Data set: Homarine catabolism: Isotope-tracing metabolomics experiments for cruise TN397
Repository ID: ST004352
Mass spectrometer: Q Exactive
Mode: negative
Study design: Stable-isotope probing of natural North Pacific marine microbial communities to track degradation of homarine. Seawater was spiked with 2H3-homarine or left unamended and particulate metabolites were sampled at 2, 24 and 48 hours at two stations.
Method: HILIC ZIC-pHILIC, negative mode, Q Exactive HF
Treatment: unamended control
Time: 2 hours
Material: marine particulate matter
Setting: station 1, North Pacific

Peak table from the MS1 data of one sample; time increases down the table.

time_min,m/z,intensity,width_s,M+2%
11.17,133.0398,6.8e4,10,-
11.17,280.1043,5.7e4,7,-
11.17,157.0113,5.4e4,20,-
11.17,92.0324,5.1e4,12,-
11.17,119.0605,5.0e4,12,-
11.17,162.0778,4.6e4,31,-
11.22,90.9702,5.6e5,5,-
11.22,312.1304,4.7e4,7,-
11.22,61.2216,4.7e4,12,-
11.25,289.0419,1.5e5,10,-
11.25,61.0271,9.4e4,26,-
11.25,331.1150,7.4e4,10,-
11.25,184.0622,6.7e4,9,-
11.25,183.0669,5.3e4,12,-
11.26,129.0183,4.6e5,7,-
11.26,122.0349,2.3e5,10,-
11.26,85.0283,1.8e5,26,-
11.26,165.0775,5.2e4,11,-
11.28,535.1520,1.3e5,8,-
11.28,61.0044,7.9e4,17,-
11.28,289.0543,7.6e4,12,-
11.29,441.0377,1.3e5,7,-
11.29,214.0791,7.0e4,18,-
11.31,193.0138,6.2e4,8,-
11.35,129.0547,6.6e4,56,-
11.35,228.0697,4.9e4,23,-
11.37,127.0503,1.5e5,11,-
11.37,178.0364,1.4e5,11,-
11.37,88.0393,1.4e5,10,-
11.37,173.0452,1.2e5,25,-
11.39,95.9790,4.7e5,31,-
11.39,195.0506,9.2e4,11,-
11.39,168.0146,7.4e4,8,-
11.39,215.0095,6.6e4,7,-
11.39,216.0889,6.3e4,14,-
11.40,65.9974,2.1e5,7,-
11.40,76.0028,1.2e5,16,-
11.40,61.9981,1.1e5,142,-
11.40,116.0343,5.9e4,14,-
11.40,138.0298,5.6e4,13,-
11.40,115.0056,4.9e4,7,-
11.42,66.0085,2.7e5,7,-
11.42,115.0390,2.2e5,19,-
11.42,99.0188,1.8e5,34,-
11.42,185.0412,6.9e4,9,-
11.42,167.0430,5.4e4,5,-
11.42,193.0727,5.4e4,13,-
11.42,200.0937,5.0e4,11,-
11.42,142.0402,4.8e4,7,-
11.43,61.0272,9.9e4,5,-
11.45,61.0173,4.7e5,8,-
11.45,214.0805,1.2e5,13,-
11.45,131.0453,8.7e4,7,-
11.45,164.0458,6.7e4,43,-
11.45,157.0113,6.2e4,18,-
11.45,135.0301,4.7e4,38,-
11.46,99.0440,6.1e4,20,-
11.46,95.0603,6.0e4,12,-
11.46,135.9700,5.5e4,40,-
11.48,115.0026,4.7e5,29,-
11.48,132.9833,1.9e5,21,-
11.48,219.0507,1.1e5,7,-
11.48,148.9610,1.0e5,18,-
11.48,61.0041,6.7e4,7,-
11.48,215.0327,6.5e4,10,-
11.48,133.9842,5.5e4,31,-
11.49,143.0341,9.3e4,16,-
11.49,140.0456,8.1e4,40,-
11.49,146.0351,6.8e4,17,-
11.49,164.0822,6.6e4,27,-
11.51,133.0510,3.6e5,13,-
11.51,121.0509,3.6e5,64,-
11.51,90.0086,2.6e5,18,-
11.51,147.0667,1.9e5,17,-
11.51,175.0617,1.9e5,19,-
11.51,125.0346,1.3e5,7,-
11.51,160.0620,9.1e4,12,-
11.51,104.0243,8.2e4,11,-
11.51,188.0566,7.2e4,23,-
11.51,184.0622,6.8e4,29,-
11.51,243.0991,6.3e4,13,-
11.51,174.0778,6.1e4,10,-
11.51,84.0273,6.0e4,11,-
11.51,179.0567,5.5e4,12,-
11.51,201.0778,4.9e4,13,-
11.52,146.0715,1.1e5,51,-
11.52,134.0714,1.1e5,14,-
11.52,98.0348,7.1e4,42,-
11.52,112.0393,6.0e4,38,-
11.54,134.9809,7.2e4,14,-
11.54,161.0825,5.1e4,10,-
11.57,61.0012,4.4e5,9,-
11.57,171.0057,7.3e4,12,-
11.59,152.9703,8.0e4,17,-
11.59,214.0482,7.7e4,7,-
11.59,99.9690,5.4e4,14,-
11.60,61.0175,3.9e5,4,-
11.60,94.9305,7.2e4,7,-
11.62,161.0448,3.6e5,19,-
11.62,71.0127,3.0e5,13,-
